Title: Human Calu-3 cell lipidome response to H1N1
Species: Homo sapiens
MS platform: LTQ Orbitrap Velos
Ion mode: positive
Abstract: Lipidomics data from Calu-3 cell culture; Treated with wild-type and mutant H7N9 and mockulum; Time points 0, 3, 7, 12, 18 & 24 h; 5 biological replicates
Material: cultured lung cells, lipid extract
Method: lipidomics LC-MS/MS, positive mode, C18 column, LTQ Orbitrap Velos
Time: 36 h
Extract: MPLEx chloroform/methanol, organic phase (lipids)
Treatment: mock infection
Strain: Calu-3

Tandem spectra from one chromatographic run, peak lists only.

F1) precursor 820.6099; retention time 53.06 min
- Dominant, 50-100%: 183.9873
- Major, 20-50%: 184.9955
- Minor, 5-20%: 186.0094

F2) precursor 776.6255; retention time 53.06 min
- Dominant, 50-100%: 184.0728
- Major, 20-50%: 185.0764, 186.0774

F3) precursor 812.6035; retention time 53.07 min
- Dominant, 50-100%: 184.0559
- Major, 20-50%: 605.6522, 714.7233
- Minor, 5-20%: 185.0798, 186.0553, 207.9341, 627.6891, 689.6310, 725.5908, 753.5759

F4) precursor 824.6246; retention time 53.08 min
- Dominant, 50-100%: 184.0730
- Major, 20-50%: 221.0680
- Minor, 5-20%: 125.0000, 185.0770, 198.0886, 207.0521

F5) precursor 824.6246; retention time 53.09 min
- Dominant, 50-100%: 639.6958
- Major, 20-50%: 183.9948, 726.5098, 764.7494, 765.5575
- Minor, 5-20%: 339.2803, 447.5129, 488.3277, 504.4547, 505.4984, 542.2646, 562.2990, 595.5106, 611.6854, 641.5211, 653.6334, 662.8262, 683.7522, 693.6564, 701.5542, 763.3354, 766.4481, 794.9490, 807.0513
- Trace, 0-5%: 221.1106, 464.4600, 524.5010

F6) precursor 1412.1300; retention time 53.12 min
- Dominant, 50-100%: 692.5732, 693.5652, 718.6018, 719.6169
- Major, 20-50%: 694.5848, 720.6006
- Minor, 5-20%: 706.6261, 707.6541, 732.6802, 733.6421, 734.5862, 875.6296, 876.6379, 901.6080, 902.6655, 1352.1104, 1353.1216

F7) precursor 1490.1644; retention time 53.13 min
- Dominant, 50-100%: 718.6477, 772.6560
- Minor, 5-20%: 716.6339, 717.6570, 732.6161, 742.6880, 773.7007, 786.6794, 955.6554, 1431.3341
- Trace, 0-5%: 901.8127

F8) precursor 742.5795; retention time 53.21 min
- Dominant, 50-100%: 184.0063, 682.5845
- Major, 20-50%: 601.6392, 683.6062
- Minor, 5-20%: 476.4706, 502.4240, 681.5605

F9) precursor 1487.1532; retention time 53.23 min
- Dominant, 50-100%: 718.6027, 719.6299, 768.6479
- Major, 20-50%: 720.6371, 767.6646, 769.6512
- Minor, 5-20%: 692.5870, 693.6823, 694.6274, 721.5869, 732.6584, 733.6952, 766.6860, 781.6119, 782.6318, 783.7344, 793.6436, 794.6248, 901.8502, 950.6982, 951.6642, 1427.3016, 1428.2297
- Trace, 0-5%: 734.6498, 743.6699, 744.6420, 792.6079

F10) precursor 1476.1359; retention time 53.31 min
- Dominant, 50-100%: 718.6045, 758.6089
- Major, 20-50%: 692.6097, 732.6764
- Minor, 5-20%: 717.6901, 719.4680, 731.6775, 733.6140, 734.6805, 742.5917, 743.6486, 744.6277, 756.6966, 757.6448, 759.6711, 772.6157, 784.6181, 927.7454, 941.6477, 1417.2325
- Trace, 0-5%: 901.5818

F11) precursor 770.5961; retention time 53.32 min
- Dominant, 50-100%: 183.9716
- Major, 20-50%: 184.9837, 727.5747
- Minor, 5-20%: 186.0361, 629.6747, 711.6825, 715.2727
- Trace, 0-5%: 647.5017

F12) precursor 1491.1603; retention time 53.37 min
- Dominant, 50-100%: 718.6433, 719.6576, 772.6323, 773.6453
- Major, 20-50%: 720.6185
- Minor, 5-20%: 732.6932, 733.6827, 734.6354, 745.6493, 746.7372, 758.6438, 774.6329, 786.5591, 787.6394, 955.6914, 956.6787, 1133.2843, 1432.2280
- Trace, 0-5%: 744.7105, 1433.2645

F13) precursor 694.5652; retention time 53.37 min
- Dominant, 50-100%: 184.0730
- Major, 20-50%: 185.0767
- Minor, 5-20%: 186.0774

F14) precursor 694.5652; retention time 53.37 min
- Dominant, 50-100%: 570.6067
- Major, 20-50%: 651.4869
- Minor, 5-20%: 401.4284, 571.2679, 594.3925, 650.5916, 676.9328
- Trace, 0-5%: 184.2294

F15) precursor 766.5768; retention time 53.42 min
- Dominant, 50-100%: 184.0374, 625.5789
- Major, 20-50%: 707.5565
- Minor, 5-20%: 526.3927, 668.5808, 706.5796

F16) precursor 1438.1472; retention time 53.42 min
- Dominant, 50-100%: 718.6489, 719.6177
- Major, 20-50%: 720.6096
- Minor, 5-20%: 732.6208, 733.6420, 734.6036, 901.6445, 902.6730

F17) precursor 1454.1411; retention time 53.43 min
- Dominant, 50-100%: 718.6329, 719.6134, 734.6315, 735.6037
- Major, 20-50%: 720.5967
- Minor, 5-20%: 732.6455, 733.7611, 736.6036, 748.6387, 749.5824, 917.6570, 918.7421, 1394.1908
- Trace, 0-5%: 750.6678, 1395.1317

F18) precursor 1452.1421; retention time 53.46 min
- Dominant, 50-100%: 718.6071, 734.6469
- Minor, 5-20%: 732.6917, 735.6180, 748.6359, 917.6399
- Trace, 0-5%: 1393.0828

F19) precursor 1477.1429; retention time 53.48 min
- Dominant, 50-100%: 734.6050, 744.6498
- Major, 20-50%: 718.5916, 735.6217, 745.6357, 760.6486
- Minor, 5-20%: 719.6365, 732.6819, 736.6626, 742.6431, 743.6791, 748.6147, 758.6641, 759.7408, 761.6177, 774.6354, 917.6844, 1419.1958
- Trace, 0-5%: 749.6125, 943.6880

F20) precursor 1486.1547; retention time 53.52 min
- Dominant, 50-100%: 718.6238, 768.6475
- Minor, 5-20%: 732.6163, 742.6381, 743.6382, 744.6464, 782.6390, 901.5974, 951.6698, 1427.2382
- Trace, 0-5%: 768.0252, 769.7362

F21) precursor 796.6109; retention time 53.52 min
- Dominant, 50-100%: 184.0316
- Major, 20-50%: 184.9831
- Minor, 5-20%: 186.0406, 753.6276

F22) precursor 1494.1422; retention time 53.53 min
- Dominant, 50-100%: 734.6343, 760.6349
- Minor, 5-20%: 735.6328, 748.6425, 774.6838, 917.6753, 943.7064, 1435.1576
- Trace, 0-5%: 761.6249

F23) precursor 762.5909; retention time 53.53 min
- Dominant, 50-100%: 184.0096
- Major, 20-50%: 185.0329
- Minor, 5-20%: 186.0424

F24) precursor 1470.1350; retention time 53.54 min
- Dominant, 50-100%: 734.6575, 735.6088
- Major, 20-50%: 736.5785
- Minor, 5-20%: 748.6359, 749.6494, 917.6903, 918.6664
- Trace, 0-5%: 1410.2626

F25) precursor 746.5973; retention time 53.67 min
- Dominant, 50-100%: 184.0217
- Major, 20-50%: 184.9977
- Minor, 5-20%: 186.0760, 605.6042, 703.5022

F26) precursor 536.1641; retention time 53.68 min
- Dominant, 50-100%: 149.0447, 281.0508, 299.0613
- Major, 20-50%: 344.9763, 415.0364
- Minor, 5-20%: 147.0655, 167.0552, 221.0841, 223.0634, 225.0425, 239.0948, 326.9656, 341.0175, 359.0280

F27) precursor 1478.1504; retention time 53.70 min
- Dominant, 50-100%: 718.6210, 760.5992
- Major, 20-50%: 734.6135, 744.6144
- Minor, 5-20%: 732.6238, 774.7265, 943.7031, 1419.1108
- Trace, 0-5%: 748.6405

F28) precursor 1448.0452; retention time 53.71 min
- Dominant, 50-100%: 724.5043
- Major, 20-50%: 364.2203, 946.7588
- Minor, 5-20%: 361.2315, 583.6133, 706.6216, 744.7009

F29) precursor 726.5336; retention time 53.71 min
- Dominant, 50-100%: 364.3089, 365.2997, 366.3001
- Major, 20-50%: 362.3055, 363.3218, 708.5934
- Minor, 5-20%: 361.2705

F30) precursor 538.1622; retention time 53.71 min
- Dominant, 50-100%: 149.0447, 281.0508, 283.0479, 299.0612, 301.0587, 417.0341
- Major, 20-50%: 151.0414, 282.0514, 300.0621, 346.9734, 361.0262
- Minor, 5-20%: 147.0658, 150.0436, 167.0552, 221.0839, 223.0658, 225.0586, 239.0949, 328.9628, 341.0183, 343.0158, 344.9758, 345.9769, 359.0275, 415.0363, 416.0359, 505.1031
- Trace, 0-5%: 169.0518, 222.0842, 224.0629, 360.0280

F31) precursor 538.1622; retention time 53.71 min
- Dominant, 50-100%: 521.1169
- Major, 20-50%: 505.1321
- Minor, 5-20%: 281.0475, 283.0070

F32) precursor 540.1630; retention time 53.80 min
- Dominant, 50-100%: 149.0448, 283.0480, 301.0589, 419.0324
- Major, 20-50%: 151.0414, 281.0507, 282.0515, 284.0485, 285.0453, 299.0613, 300.0618, 302.0593, 303.0562, 417.0343, 418.0348
- Minor, 5-20%: 147.0656, 150.0436, 167.0552, 169.0518, 221.0842, 223.0793, 225.0597, 241.0910, 343.0154, 345.0116, 346.9734, 347.9741, 348.9716, 361.0264, 362.0260, 363.0238, 507.1039
- Trace, 0-5%: 328.9614, 330.9604, 344.0157, 345.9763

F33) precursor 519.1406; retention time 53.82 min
- Dominant, 50-100%: 149.0446, 281.0506, 299.0611
- Major, 20-50%: 344.9757
- Minor, 5-20%: 147.0650, 167.0553, 221.0843, 223.0632, 225.0428, 239.0943, 283.0307, 326.9649, 341.0202, 359.0282, 415.0334
- Trace, 0-5%: 248.9808, 308.8340

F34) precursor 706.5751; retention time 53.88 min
- Dominant, 50-100%: 184.0086, 266.2603
- Minor, 5-20%: 561.6061, 583.5920
- Trace, 0-5%: 267.3029

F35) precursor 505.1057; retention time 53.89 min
- Dominant, 50-100%: 149.0446
- Major, 20-50%: 151.0416, 281.0504, 283.0476, 299.0609, 301.0588, 344.9750, 345.9733, 346.9723, 417.0353
- Minor, 5-20%: 111.0884, 119.8655, 147.0647, 150.0434, 167.0548, 183.2254, 183.8296, 221.0829, 223.0820, 240.7636, 247.2536, 265.0187, 282.0499, 300.0622, 326.9608, 327.9649, 328.9634, 339.1209, 343.0174, 361.0254, 488.0585

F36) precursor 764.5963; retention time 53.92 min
- Dominant, 50-100%: 184.0730
- Major, 20-50%: 185.0767, 186.0774
- Minor, 5-20%: 187.0809

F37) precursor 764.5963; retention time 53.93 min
- Dominant, 50-100%: 184.0600
- Major, 20-50%: 185.0828, 186.0552
- Minor, 5-20%: 187.0879, 666.5056, 667.5056, 705.6638
- Trace, 0-5%: 499.4351, 721.4587

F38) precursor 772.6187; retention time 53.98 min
- Dominant, 50-100%: 183.9946
- Major, 20-50%: 185.0397, 729.5311
- Minor, 5-20%: 186.0756, 631.6537
- Trace, 0-5%: 649.6539

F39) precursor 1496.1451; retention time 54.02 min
- Dominant, 50-100%: 734.6801, 735.5908, 760.6930, 761.7040, 762.6753
- Major, 20-50%: 736.6771, 748.5477
- Minor, 5-20%: 733.8672, 750.7109, 774.7135, 777.7625, 919.8560, 946.6613, 1433.0573

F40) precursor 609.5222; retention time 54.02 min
- Dominant, 50-100%: 279.1987, 281.2253, 591.7678
- Major, 20-50%: 165.1593, 261.2233, 269.1220, 305.3401, 311.2120, 353.6866, 493.7074
- Minor, 5-20%: 131.0864, 135.1518, 179.0934, 187.1066, 189.0811, 211.2473, 257.1042, 285.2852, 287.2054, 303.3181, 375.3078, 387.4651, 525.5737
